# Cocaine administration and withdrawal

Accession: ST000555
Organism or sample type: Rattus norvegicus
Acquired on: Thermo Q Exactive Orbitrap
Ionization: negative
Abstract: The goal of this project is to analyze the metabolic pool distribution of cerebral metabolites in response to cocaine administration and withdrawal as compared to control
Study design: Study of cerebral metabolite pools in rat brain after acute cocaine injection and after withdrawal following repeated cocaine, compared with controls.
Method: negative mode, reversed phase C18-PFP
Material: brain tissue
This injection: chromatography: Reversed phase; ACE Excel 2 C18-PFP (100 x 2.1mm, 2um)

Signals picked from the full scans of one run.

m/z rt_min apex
825.2 5.20 6.9e3
967.6 5.20 6.3e3
974.3 5.20 6.3e3
195.2 5.20 5.5e3
893.1 5.20 2.0e4
951.0 5.20 1.4e4
393.3 5.20 1.1e4
949.6 5.20 7.9e3
374.3 5.20 5.8e3
436.3 5.20 5.7e3
673.6 5.20 5.6e3
530.4 5.20 5.5e3
277.3 5.21 3.8e4
461.4 5.21 2.2e4
387.3 5.21 1.5e4
850.3 5.21 1.2e4
388.2 5.21 8.1e3
944.3 5.21 7.3e3
943.1 5.21 6.0e3
339.4 5.21 2.3e4
89.0 5.21 1.2e4
954.8 5.21 1.2e4
404.4 5.21 1.0e4
565.2 5.21 9.2e3
925.2 5.21 7.0e3
323.3 5.21 6.5e3
365.3 5.21 6.5e3
866.4 5.21 6.3e3
981.9 5.21 5.8e3
451.0 5.22 3.1e4
243.2 5.22 2.0e4
939.7 5.22 2.0e4
381.2 5.22 1.9e4
823.2 5.22 1.6e4
321.3 5.22 1.5e4
307.3 5.22 1.5e4
863.3 5.22 1.4e4
403.3 5.22 1.3e4
714.8 5.22 1.3e4
916.4 5.22 1.2e4
306.3 5.22 1.1e4
382.1 5.22 9.1e3
348.9 5.22 7.7e3
987.8 5.22 7.5e3
975.0 5.22 7.1e3
879.9 5.22 7.1e3
748.9 5.22 6.9e3
820.8 5.22 6.6e3
931.3 5.22 6.1e3
412.8 5.22 5.5e3
786.7 5.22 5.5e3
882.2 5.23 1.3e4
685.2 5.23 1.2e4
922.2 5.23 1.2e4
913.6 5.23 1.2e4
158.1 5.23 1.1e4
413.3 5.23 1.0e4
580.4 5.23 8.6e3
141.0 5.23 8.6e3
972.4 5.23 8.4e3
687.4 5.23 7.9e3
950.5 5.23 7.8e3
629.0 5.23 7.7e3
454.3 5.23 6.3e3
987.6 5.23 5.5e3
689.1 5.23 5.5e3
710.8 5.23 5.5e3
604.7 5.23 2.6e4
380.8 5.23 2.2e4
783.6 5.23 1.7e4
396.5 5.23 1.6e4
961.0 5.23 1.5e4
743.3 5.23 1.5e4
517.5 5.23 1.4e4
479.4 5.23 1.4e4
918.5 5.23 1.3e4
851.0 5.23 1.3e4
717.9 5.23 1.2e4
515.1 5.23 1.2e4
464.5 5.23 1.2e4
599.3 5.23 1.0e4
972.7 5.23 1.0e4
310.1 5.23 9.6e3
123.1 5.23 9.3e3
690.3 5.23 9.2e3
552.6 5.23 9.2e3
485.6 5.23 6.0e3
458.2 5.23 5.9e3
547.4 5.23 5.6e3
438.7 5.24 3.8e4
832.8 5.24 2.2e4
115.0 5.24 1.8e4
911.1 5.24 1.7e4
238.2 5.24 1.7e4
912.0 5.24 1.7e4
756.6 5.24 1.6e4
113.0 5.24 1.6e4
924.5 5.24 1.5e4
998.6 5.24 1.3e4
582.1 5.24 1.2e4
827.3 5.24 1.2e4
523.5 5.24 1.1e4
526.2 5.24 9.8e3
471.0 5.24 9.6e3
966.6 5.24 7.6e3
562.1 5.24 7.2e3
884.2 5.25 2.5e4
914.0 5.25 2.5e4
439.5 5.25 2.4e4
364.7 5.25 2.0e4
894.3 5.25 1.9e4
854.3 5.25 1.9e4
979.1 5.25 1.6e4
942.2 5.25 1.6e4
934.0 5.25 1.6e4
473.3 5.25 1.4e4
318.6 5.25 1.4e4
328.4 5.25 1.4e4
457.4 5.25 1.2e4
444.3 5.25 1.0e4
700.4 5.25 1.0e4
995.9 5.25 1.0e4
431.3 5.25 9.8e3
344.3 5.25 8.9e3
367.1 5.25 6.4e3
845.7 5.25 2.1e4
354.3 5.25 2.0e4
439.3 5.25 2.0e4
855.6 5.25 2.0e4
323.2 5.25 1.3e4
984.1 5.25 1.3e4
976.3 5.25 1.3e4
317.3 5.25 1.2e4
429.1 5.25 1.2e4
472.5 5.25 1.1e4
375.3 5.25 1.1e4
305.2 5.25 1.0e4
819.8 5.25 1.0e4
718.6 5.25 9.6e3
993.3 5.25 9.3e3
643.6 5.25 9.1e3
680.1 5.25 6.4e3
197.1 5.25 6.1e3
159.1 5.25 5.7e3
859.4 5.26 2.4e4
567.3 5.26 1.5e4
320.4 5.26 1.4e4
837.3 5.26 1.2e4
271.4 5.26 1.1e4
965.8 5.26 1.0e4
852.8 5.26 6.7e3
415.1 5.27 2.4e4
896.1 5.27 2.1e4
951.5 5.27 2.0e4
959.9 5.27 1.3e4
419.3 5.27 1.1e4
826.7 5.27 1.1e4
379.4 5.27 9.2e3
432.3 5.27 8.6e3
498.2 5.27 7.8e3
169.1 5.27 7.1e3
411.5 5.27 6.6e3
771.3 5.27 5.8e3
726.7 5.27 1.9e4
383.0 5.27 1.9e4
863.3 5.27 1.5e4
264.3 5.27 1.5e4
89.0 5.27 1.4e4
937.7 5.27 1.4e4
372.2 5.27 1.2e4
950.2 5.27 1.1e4
151.1 5.27 9.4e3
760.7 5.27 8.9e3
798.5 5.27 8.5e3
716.5 5.27 8.3e3
729.7 5.27 8.2e3
315.3 5.27 8.1e3
757.5 5.27 8.0e3
722.7 5.27 7.7e3
936.2 5.27 5.8e3
287.3 5.28 3.5e4
269.3 5.28 2.3e4
869.2 5.28 2.2e4
958.2 5.28 2.0e4
916.1 5.28 1.9e4
856.4 5.28 1.7e4
714.6 5.28 1.6e4
309.3 5.28 1.5e4
478.6 5.28 1.4e4
806.1 5.28 1.4e4
909.8 5.28 1.4e4
512.3 5.28 1.1e4
923.5 5.28 9.8e3
728.9 5.28 9.5e3
932.0 5.28 8.3e3
597.2 5.28 8.0e3
907.3 5.28 8.0e3
564.2 5.28 7.9e3
725.5 5.28 7.4e3
542.3 5.29 3.1e4
